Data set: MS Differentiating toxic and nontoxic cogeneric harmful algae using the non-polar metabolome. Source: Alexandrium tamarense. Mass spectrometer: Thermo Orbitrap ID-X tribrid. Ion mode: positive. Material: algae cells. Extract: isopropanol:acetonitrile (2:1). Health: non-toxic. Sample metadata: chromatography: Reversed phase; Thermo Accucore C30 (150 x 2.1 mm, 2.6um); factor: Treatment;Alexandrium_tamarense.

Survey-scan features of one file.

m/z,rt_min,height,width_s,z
736.500,2.24,1.4e6,3,1
914.599,2.24,1.1e6,4,1
848.587,2.24,1.0e6,3,-
531.387,2.24,9.4e5,3,1
892.578,2.24,8.4e5,13,1
910.589,2.24,7.9e5,14,1
738.515,2.24,7.5e5,3,-
510.436,2.24,7.0e5,3,-
794.503,2.24,5.8e5,3,1
684.267,2.24,5.8e5,3,1
864.514,2.24,4.7e5,3,1
400.379,2.24,4.5e5,3,-
750.515,2.24,4.2e5,4,-
803.434,2.25,2.9e6,3,1
868.557,2.25,2.7e6,3,1
487.361,2.25,2.1e6,2,1
821.445,2.25,1.8e6,4,1
736.479,2.25,1.5e6,4,1
832.557,2.25,1.4e6,10,1
863.571,2.25,1.3e6,14,-
892.657,2.25,1.1e6,3,1
901.564,2.25,1.1e6,8,1
844.521,2.25,1.0e6,4,-
862.603,2.25,9.9e5,3,-
894.594,2.25,9.5e5,10,-
800.531,2.25,9.1e5,9,1
607.183,2.25,8.6e5,3,-
850.568,2.25,8.3e5,11,1
866.599,2.25,7.6e5,10,-
835.576,2.25,7.1e5,11,1
371.101,2.25,6.7e5,2,-
936.683,2.25,5.9e5,3,1
826.511,2.25,5.9e5,5,1
928.615,2.25,5.7e5,14,-
740.495,2.25,5.1e5,9,-
864.562,2.25,4.5e5,6,1
822.563,2.25,4.4e5,8,-
895.561,2.25,4.0e5,8,-
802.547,2.26,2.4e6,11,-
443.334,2.26,1.8e6,3,1
